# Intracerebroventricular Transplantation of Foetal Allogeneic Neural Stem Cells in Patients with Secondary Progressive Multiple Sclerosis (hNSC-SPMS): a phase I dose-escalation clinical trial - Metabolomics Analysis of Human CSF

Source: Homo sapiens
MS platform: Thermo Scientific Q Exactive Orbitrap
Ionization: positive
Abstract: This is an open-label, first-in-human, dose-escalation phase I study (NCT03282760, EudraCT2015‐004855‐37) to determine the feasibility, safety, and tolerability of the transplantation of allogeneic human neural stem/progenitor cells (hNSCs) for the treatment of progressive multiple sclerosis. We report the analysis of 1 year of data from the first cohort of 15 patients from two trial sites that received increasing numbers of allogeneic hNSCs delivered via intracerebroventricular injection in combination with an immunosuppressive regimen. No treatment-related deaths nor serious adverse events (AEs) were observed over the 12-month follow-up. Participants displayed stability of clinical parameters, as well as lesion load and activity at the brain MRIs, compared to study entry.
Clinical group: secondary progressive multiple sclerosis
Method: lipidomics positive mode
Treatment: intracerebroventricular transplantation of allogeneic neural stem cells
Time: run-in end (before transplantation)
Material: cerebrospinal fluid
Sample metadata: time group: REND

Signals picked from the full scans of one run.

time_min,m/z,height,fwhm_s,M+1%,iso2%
0.61,370.9954,4.7e4,27,-,-
0.61,183.0115,4.5e4,43,-,-
0.61,489.0710,2.4e4,7,-,-
0.61,153.1022,2.3e4,39,-,-
0.63,355.0281,1.5e5,8,-,-
0.63,288.9920,1.3e5,35,19,-
0.63,505.1984,4.7e4,18,-,-
0.63,357.0248,2.8e4,5,-,-
0.63,553.0210,2.2e4,23,-,-
0.65,429.0470,3.1e5,8,29,28
0.65,391.0909,5.5e4,8,-,-
0.65,417.1246,2.3e4,6,-,-
0.65,156.1020,2.0e4,38,-,-
0.65,374.0803,1.9e4,8,-,-
0.67,323.0647,3.0e5,8,28,24
0.67,265.0530,2.9e5,8,-,-
0.67,345.0466,1.2e5,8,29,-
0.67,279.0300,1.2e5,6,-,-
0.67,339.0425,9.1e4,8,-,-
0.67,331.1880,7.5e4,6,-,-
0.67,345.0590,5.9e4,5,-,-
0.67,287.0346,5.5e4,5,-,-
0.67,327.0077,5.5e4,6,-,-
0.67,301.0118,5.0e4,7,-,-
0.67,361.0240,4.8e4,6,-,-
0.67,367.0286,4.7e4,5,-,-
0.67,367.0411,4.7e4,7,-,-
0.67,276.1935,4.2e4,5,-,-
0.67,348.9899,4.1e4,5,-,-
0.67,385.1193,3.6e4,9,-,-
0.67,326.0645,3.3e4,7,-,-
0.67,367.2454,2.9e4,34,-,-
0.67,369.2622,2.7e4,17,-,-
0.67,206.9890,2.0e4,26,-,-
0.69,309.2058,3.0e5,6,17,-
0.71,316.2247,2.2e4,13,-,-
0.74,206.0774,6.9e4,59,-,-
0.74,221.1173,4.6e4,9,-,-
0.74,209.1535,4.2e4,12,-,-
0.74,304.0081,3.1e4,34,-,-
